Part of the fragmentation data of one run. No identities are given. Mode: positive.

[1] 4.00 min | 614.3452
110.0713 100
136.0733 48
159.0898 53
225.1665 39
230.1127 52
235.1163 68
257.1236 41
355.2794 83
383.2728 61
569.3554 52

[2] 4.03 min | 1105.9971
201.1234 35
341.1445 22
350.1318 19
391.1795 32
463.2157 31
504.2686 17
667.3300 19
874.3895 35
874.8840 21
1105.9960 100

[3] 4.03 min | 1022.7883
204.0864 47
215.0996 80
283.1428 49
328.1884 37
411.1967 62
738.3815 42
940.7427 100
940.9850 44
941.2399 37
1022.7844 81

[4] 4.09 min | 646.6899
110.0692 14
136.0748 100
184.0714 21
185.1597 21
187.1048 15
223.1524 15
228.1309 14
341.2156 27
533.2411 21
643.9996 27

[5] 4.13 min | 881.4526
120.0795 30
173.1270 95
183.1470 21
201.1217 100
260.1049 46
261.0876 34
272.1591 35
276.1316 18
278.1146 36
312.1891 21

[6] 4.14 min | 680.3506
129.1011 79
187.1420 28
201.1210 52
213.0854 100
244.1292 31
262.1378 46
284.1216 42
341.1792 60
373.1736 29
454.2614 29

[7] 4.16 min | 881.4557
120.0810 36
173.1275 100
183.1475 20
201.1228 94
260.1075 31
261.0882 27
272.1592 31
276.1332 31
278.1150 35
312.1888 24

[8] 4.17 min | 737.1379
129.1011 33
201.1221 31
213.0863 100
230.1127 37
284.1234 66
326.1700 27
341.1809 55
374.2508 47
618.3160 32
737.1379 41

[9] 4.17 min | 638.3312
86.0974 10
129.1021 19
187.1415 13
201.1225 100
215.1384 13
228.0966 11
246.1061 15
262.1396 14
341.1808 21
373.1710 10

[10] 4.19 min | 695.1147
129.1023 22
201.1223 100
213.0862 22
215.1375 12
229.1172 20
244.1286 14
246.1071 14
341.1802 27
374.2502 12
454.2664 14

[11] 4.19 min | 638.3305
129.1013 26
187.1459 15
200.0999 13
201.1218 100
202.1245 15
246.1077 15
262.1382 18
341.1794 13
373.1685 14
454.2672 13

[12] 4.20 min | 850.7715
173.1249 10
201.1216 100
229.1205 22
246.1055 14
341.1750 16
373.1738 14
456.2068 13
807.9911 14
817.4132 15
850.7756 37

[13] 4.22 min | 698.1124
129.1018 29
187.1439 17
201.1217 100
213.0877 24
229.1172 22
244.1262 16
246.1064 13
341.1798 22
374.2508 11
454.2625 16

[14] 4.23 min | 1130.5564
215.1367 26
344.1805 83
385.1337 25
444.1719 74
457.2643 37
768.3539 29
867.4169 34
936.4297 100
937.4335 65
1035.4960 30

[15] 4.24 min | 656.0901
129.1015 22
187.1426 12
201.1222 100
202.1256 11
226.1178 9
229.1163 13
244.1286 10
246.1062 12
341.1808 15
454.2643 10

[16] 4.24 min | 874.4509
129.1023 14
201.1218 100
218.1484 10
229.1172 25
244.1309 9
246.1104 10
316.1489 9
341.1822 22
852.9429 15
874.4476 53

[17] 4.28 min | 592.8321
129.1013 70
183.1482 100
184.0718 95
211.1428 58
217.1335 31
226.1525 67
261.1539 39
282.1777 59
354.2497 28
486.2991 63

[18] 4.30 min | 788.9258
159.0902 50
175.1038 29
245.1851 48
286.1129 33
427.7287 28
506.2717 42
723.3767 45
723.8792 54
732.4388 100
733.4437 38

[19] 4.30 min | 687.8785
129.1009 31
159.0915 60
287.1492 100
304.1774 52
400.2319 43
417.2574 41
502.3443 51
530.3396 43
531.3531 32
565.7867 36

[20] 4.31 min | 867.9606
131.0816 31
159.0898 100
172.0686 79
245.1877 46
260.1231 45
745.8643 35
802.4094 57
802.9182 37
845.4090 35
859.4551 38

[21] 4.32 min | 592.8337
129.1019 43
136.0748 33
183.1477 100
184.0729 35
211.1430 66
217.1359 28
226.1541 60
261.1526 29
282.1805 39
486.3001 50

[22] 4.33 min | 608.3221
104.1080 23
110.0697 14
129.1020 26
136.0771 35
159.0884 33
173.0901 14
183.1489 16
184.0713 100
226.1556 16
282.1849 17

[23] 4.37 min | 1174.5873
252.1331 56
399.2031 41
405.2107 33
651.3126 100
652.3144 38
803.4086 46
804.4088 51
818.4161 66
1051.5125 31
1052.0148 33

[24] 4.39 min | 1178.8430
252.1324 33
399.2027 41
650.3281 36
651.3093 100
652.3123 47
779.3654 39
804.4066 52
818.4168 53
819.4278 38
1052.0129 45

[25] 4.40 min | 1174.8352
252.1339 64
399.2034 43
651.3121 100
652.3165 36
803.4042 30
804.4082 54
818.4141 90
819.4272 33
1051.5172 31
1052.0031 29

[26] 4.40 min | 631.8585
183.1482 100
184.0690 42
211.1433 81
217.1366 31
226.1511 35
282.1800 59
321.7053 44
325.1935 34
417.2511 30
427.7235 33

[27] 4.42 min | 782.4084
129.1016 32
173.1273 100
185.1628 28
201.1225 52
225.0973 20
240.0955 28
276.1295 43
277.1158 27
371.2021 20
415.1687 24

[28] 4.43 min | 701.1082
120.0793 100
129.1001 82
173.1290 89
201.1213 66
254.1230 79
271.1474 66
277.1167 47
384.2341 64
615.3384 57
671.8798 61

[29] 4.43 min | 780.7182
101.0727 31
166.0887 30
173.1270 100
187.1423 17
201.1221 40
240.0967 22
257.1251 18
258.1074 18
276.1324 53
277.1152 35

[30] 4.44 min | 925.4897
173.0911 7
201.0831 10
245.1845 5
254.1114 6
286.1160 6
373.1693 6
399.1972 6
802.8981 5
922.0109 100
923.0150 40

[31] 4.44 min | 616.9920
120.0789 13
184.0720 100
212.0996 11
217.1319 11
272.1219 9
340.6815 10
462.2708 10
540.0068 12
559.2581 9
603.3447 9

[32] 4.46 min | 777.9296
136.0736 54
183.1456 29
313.1845 83
446.2715 38
656.4143 87
657.4131 44
676.4139 33
743.4406 100
750.9338 41
751.4355 40

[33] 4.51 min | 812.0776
120.0806 34
271.1516 57
360.1964 100
384.2331 71
473.2822 69
549.2506 78
549.7493 59
586.3656 52
715.4081 67
729.8312 31

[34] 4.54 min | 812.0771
120.0808 56
271.1496 59
360.1977 96
384.2337 95
473.2807 88
549.2501 100
549.7556 63
586.3661 65
610.3318 44
715.4084 80

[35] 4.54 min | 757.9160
136.0748 90
171.1468 65
183.1496 50
211.1431 65
226.1537 79
282.1809 38
354.2489 46
486.3026 100
730.3744 49
757.9049 58

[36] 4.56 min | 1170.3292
252.1328 88
371.2064 77
399.2008 81
650.3284 41
651.3101 100
804.4027 49
818.4180 70
972.4973 35
1051.5079 42
1052.0127 44

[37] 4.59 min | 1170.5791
252.1335 70
371.2072 56
399.2020 82
651.3088 100
804.4119 40
818.4172 52
819.4161 29
972.4903 28
1052.0140 28
1052.5198 37

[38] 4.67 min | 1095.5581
185.1641 55
213.1584 55
245.1304 38
279.1680 51
412.1964 100
511.2634 42
890.4507 33
890.9591 44
920.4650 56
1095.5597 67

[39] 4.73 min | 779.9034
86.0964 18
129.0998 22
130.0476 28
147.0764 57
218.1132 36
225.0973 21
338.1819 23
469.2199 35
604.7826 20
731.6904 100

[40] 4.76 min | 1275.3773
138.0520 9
187.1474 8
204.0859 9
226.1203 29
341.1438 12
358.1703 100
359.1776 24
366.1349 9
658.3201 9
1275.3812 29

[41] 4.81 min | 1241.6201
258.1441 62
386.1660 20
426.2332 38
481.2376 18
499.2477 37
517.2601 25
554.3275 19
598.3185 18
616.3314 25
1241.6218 100

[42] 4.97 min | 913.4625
136.0752 62
157.1330 51
185.1273 42
217.1169 100
272.1620 24
547.2802 42
710.3514 25
763.3589 62
864.4033 72
865.4106 37

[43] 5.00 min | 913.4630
136.0752 89
157.1326 41
185.1284 81
217.1163 91
272.1618 44
547.2815 49
676.3253 33
763.3560 54
864.4053 100
865.4082 38

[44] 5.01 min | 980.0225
169.0965 100
215.1389 43
243.1318 74
268.1656 68
357.1773 40
413.2154 39
542.2539 42
638.3146 59
655.3419 60
751.4044 42

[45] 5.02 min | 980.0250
169.0968 100
186.0859 41
215.1368 31
228.1343 35
243.1326 57
268.1678 36
357.1778 32
413.2089 36
542.2589 31
655.3447 33

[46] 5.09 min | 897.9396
173.1285 48
183.1504 22
201.1221 100
202.1284 18
211.1030 18
211.1443 15
229.1165 21
240.1303 19
302.1115 19
409.1628 33

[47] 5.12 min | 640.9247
86.1006 19
129.1005 49
173.1288 18
184.0714 25
187.1440 31
201.1217 100
229.1142 19
244.1261 22
313.1924 18
341.1848 22

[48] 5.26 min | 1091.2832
120.0801 100
136.0749 22
184.0721 47
258.1460 84
270.1071 22
426.2336 33
549.1903 24
554.3279 29
567.2031 70
812.4059 42

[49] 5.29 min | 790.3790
105.0699 100
106.0742 7
121.0645 61
122.0675 7
129.0540 15
147.0639 21
267.1210 42
387.1789 87
388.1825 19
409.1603 19

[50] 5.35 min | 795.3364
86.0978 3
183.1419 2
184.0715 4
201.1204 3
407.2404 3
409.1622 100
409.2530 13
410.1639 20
573.2826 2

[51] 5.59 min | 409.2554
139.0849 9
167.0996 11
184.0704 17
185.1577 9
211.1268 10
241.0742 12
337.2028 10
355.2663 10
407.1355 9
409.2563 100

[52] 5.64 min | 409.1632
102.1097 4
147.1199 4
169.1012 5
171.1185 4
184.0752 11
257.1847 4
289.1006 6
319.1895 5
392.3214 5
409.1677 100

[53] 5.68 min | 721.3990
129.1056 10
184.0706 57
327.2438 8
335.2151 54
336.2228 11
387.2083 9
407.2401 26
409.1609 100
410.1721 23
654.3854 10

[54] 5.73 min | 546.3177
179.1422 19
184.0708 74
331.2615 84
332.2587 21
349.2695 24
374.3035 22
405.3012 64
406.3019 28
485.2632 35
503.2755 100

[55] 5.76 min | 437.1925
109.1027 5
125.0024 5
128.9853 8
165.0096 5
184.0718 35
311.8985 5
343.2195 5
382.1803 6
402.2410 5
437.1913 100

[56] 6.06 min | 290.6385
104.1037 42
119.0864 44
132.1146 38
139.0327 36
162.9411 50
180.9538 56
184.0686 51
201.0540 35
210.9687 47
216.9773 100

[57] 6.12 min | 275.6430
104.1091 38
124.9995 41
136.9310 31
184.0724 100
190.9621 26
198.9667 29
214.9400 34
216.9770 37
237.9929 29
256.0007 47

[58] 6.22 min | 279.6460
98.9845 15
104.1070 29
124.9984 58
166.0624 13
172.9529 17
181.0241 21
184.0730 100
190.9615 50
216.9786 39
240.0979 27

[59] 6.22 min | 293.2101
108.0548 8
120.9548 6
151.1130 11
165.1236 9
176.9366 7
177.1268 8
179.1438 6
184.0705 14
190.9603 7
293.2104 100

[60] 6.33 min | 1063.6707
104.1071 15
184.0722 37
502.3280 5
520.3383 100
521.3419 26
526.3279 5
542.3201 8
544.3383 92
545.3415 26
1063.6692 30

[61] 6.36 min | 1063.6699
104.1073 53
184.0722 66
483.2468 38
520.3386 100
521.3420 28
542.3202 59
543.3269 15
544.3363 98
545.3430 26
1063.6707 13

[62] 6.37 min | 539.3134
104.1064 32
146.9811 16
164.9912 3
184.0717 21
204.0442 4
337.2698 11
439.2269 4
483.2468 100
484.2527 10
502.3216 3

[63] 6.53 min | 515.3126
104.1070 28
146.9808 16
184.0727 4
216.9781 5
313.2727 26
415.2199 3
459.2468 100
460.2516 6
478.3285 10
515.3110 3

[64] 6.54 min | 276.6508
104.1081 50
136.9307 28
149.0119 23
167.0227 30
172.9491 24
184.0719 100
190.9616 73
192.9566 34
198.9665 32
216.9781 65

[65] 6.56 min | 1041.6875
104.1074 17
184.0726 42
478.3273 7
496.3390 100
497.3422 25
528.3452 5
546.3540 90
547.3579 25
548.3594 4
1041.6868 24

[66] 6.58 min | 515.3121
104.1070 26
146.9812 17
184.0735 6
313.2727 24
459.2457 100
460.2539 5
478.3304 4

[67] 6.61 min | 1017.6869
104.1074 11
184.0717 100
478.3221 6
496.3364 55
497.3416 21
518.3256 5
522.3525 36
523.3553 13
544.3341 7
1017.6866 15

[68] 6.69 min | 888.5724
104.1073 23
184.0730 10
341.3037 3
485.2614 81
486.2661 18
544.3369 100
545.3388 32
546.3401 4
627.5305 7
628.5344 3

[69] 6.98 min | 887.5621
184.0725 100
185.0740 5
203.1789 5
341.3024 27
342.3113 6
625.5273 4
627.5324 52
628.5368 17
629.5397 6
887.5552 5

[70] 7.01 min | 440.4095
102.0896 14
163.0119 6
184.0726 37
283.2617 76
284.2665 13
300.2879 17
329.1467 5
340.3195 100
341.3204 31
440.4139 27

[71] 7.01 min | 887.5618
184.0725 100
185.0744 5
341.3033 31
342.3074 7
627.5339 50
628.5379 23
629.5417 5
851.6251 4
884.5240 4
887.5487 5

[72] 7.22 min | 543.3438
104.1075 21
146.9803 18
184.0707 2
216.9759 2
341.3043 18
342.3075 3
487.2783 100
488.2837 8
506.3592 5
543.3389 2

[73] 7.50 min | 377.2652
136.1218 9
139.1124 8
149.0129 10
183.1681 8
284.0887 8
306.1591 9
337.2064 13
338.1700 8
338.2105 7
377.2647 100

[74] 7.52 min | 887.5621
105.0697 6
184.0722 99
185.0759 5
203.1781 7
269.2247 6
341.3032 58
342.3096 11
627.5344 100
628.5354 42
629.5424 11

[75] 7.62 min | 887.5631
184.0721 100
185.0763 6
203.1778 6
267.2669 4
269.2256 4
341.3037 33
342.3053 7
627.5332 75
628.5365 27
629.5360 7

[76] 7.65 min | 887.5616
184.0722 100
185.0763 8
203.1776 7
269.2248 4
341.3026 37
342.3087 7
627.5341 66
628.5374 33
629.5430 10
884.5321 3

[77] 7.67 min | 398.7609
124.9987 9
163.0160 10
184.0706 18
296.2935 13
319.1938 26
320.1938 8
331.2126 14
337.2033 100
338.2052 14
355.2127 20

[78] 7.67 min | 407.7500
125.0003 39
163.0144 64
174.9925 19
181.0244 18
184.0722 100
189.0053 56
319.1912 24
333.1541 20
335.1666 61
337.2058 36

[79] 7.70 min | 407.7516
124.9992 43
163.0138 100
181.0236 35
184.0731 92
189.0077 33
319.1998 23
334.1738 41
335.1663 91
336.1698 22
337.2049 28

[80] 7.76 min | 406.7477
163.0151 80
174.9885 30
181.0278 22
184.0713 100
185.0094 22
189.0059 36
333.1515 40
334.1700 26
335.1654 65
337.2020 31

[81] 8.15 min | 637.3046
147.1156 12
184.0736 62
283.1047 12
337.0191 34
393.0860 41
525.1823 49
526.1743 13
581.2419 100
582.2474 45
637.3019 26

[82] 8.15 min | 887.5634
184.0720 100
185.0743 6
203.1792 5
269.2236 3
341.3039 39
342.3079 10
502.3285 3
627.5345 74
628.5367 33
629.5349 6

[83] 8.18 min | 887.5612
119.0828 3
131.0861 2
184.0724 100
185.0763 5
203.1779 5
341.3035 30
342.3062 8
627.5352 53
628.5354 23
629.5384 6

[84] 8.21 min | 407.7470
124.9995 47
149.0112 25
163.0141 47
174.9889 31
184.0715 100
189.0028 60
333.1515 32
334.1687 26
335.1656 53
337.2035 56

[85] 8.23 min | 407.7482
124.9998 54
163.0144 49
184.0705 100
185.0085 19
204.0228 25
205.0153 25
264.2679 23
334.1690 20
335.1619 33
337.1996 23

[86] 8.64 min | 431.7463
125.0007 27
140.9840 25
163.0134 80
166.9998 16
170.9994 17
174.9893 15
181.0250 24
184.0722 100
189.0015 33
419.2589 21

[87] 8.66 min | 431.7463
124.9992 60
140.9860 19
163.0149 83
169.0130 17
181.0249 26
184.0722 100
189.0072 24
191.0001 22
217.0181 21
419.2549 42

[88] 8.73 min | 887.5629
184.0720 100
185.0761 6
203.1763 7
269.2238 4
341.3038 46
342.3064 6
361.2691 4
627.5345 77
628.5372 28
629.5411 9

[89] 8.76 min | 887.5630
184.0725 100
203.1781 6
267.2677 6
269.2289 4
341.3034 50
342.3058 10
625.5230 4
627.5327 76
628.5368 29
629.5410 7

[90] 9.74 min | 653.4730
184.0718 11
252.2655 6
253.2749 4
264.2636 21
282.2856 5
317.2039 31
318.2025 5
337.2667 9
373.2327 11
653.4745 100

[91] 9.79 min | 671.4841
97.0649 5
105.0713 11
106.0707 6
111.0387 7
177.1602 4
333.2032 10
334.2072 7
389.2240 10
653.4265 6
671.4823 100

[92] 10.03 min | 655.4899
101.0735 3
264.2691 3
267.2935 2
293.2060 2
317.2067 26
339.2852 3
373.2330 5
374.2448 3
653.3804 9
655.4902 100

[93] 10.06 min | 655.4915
95.0459 4
158.1260 5
175.1458 5
265.3342 5
273.0178 4
317.2060 36
318.2070 8
339.2945 10
653.3870 27
655.4905 100

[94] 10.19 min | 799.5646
184.0715 100
293.2060 4
333.2010 6
467.3707 6
489.3535 7
628.4743 5
757.5306 11
758.5236 6
796.5070 4
799.5710 64

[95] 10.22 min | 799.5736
133.0973 4
184.0725 100
185.0759 11
293.2101 4
659.5242 5
757.5151 12
780.5482 5
782.5723 4
797.5325 4
799.5675 25

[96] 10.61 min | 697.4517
80.9556 11
95.0663 8
107.0884 12
147.1143 8
229.1913 7
337.2712 11
385.3314 6
639.4955 100
640.4984 30
641.5110 10

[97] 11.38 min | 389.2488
122.0624 4
214.9828 6
387.2370 29
387.2718 24
389.2469 100

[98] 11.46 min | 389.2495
111.0400 7
123.0784 5
176.9832 4
227.0615 5
301.1030 6
387.2385 18
387.2658 24
389.2504 100

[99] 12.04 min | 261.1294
119.0869 10
126.0923 8
144.0747 9
167.0699 20
178.1585 9
179.1021 11
183.0865 8
189.0871 9
204.0973 11
261.1293 100

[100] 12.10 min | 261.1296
94.0654 7
97.0788 8
135.0934 9
161.0975 10
180.1068 10
189.0863 9
201.1095 7
202.0973 8
231.1410 7
261.1305 100

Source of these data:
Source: Mus musculus
Instrument: impact
Run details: material: caecum tissue; health: colorectal cancer; extract: methanol-water (1:1); method: C18 RP-UHPLC, Bruker Maxis Impact, positive ESI
Project: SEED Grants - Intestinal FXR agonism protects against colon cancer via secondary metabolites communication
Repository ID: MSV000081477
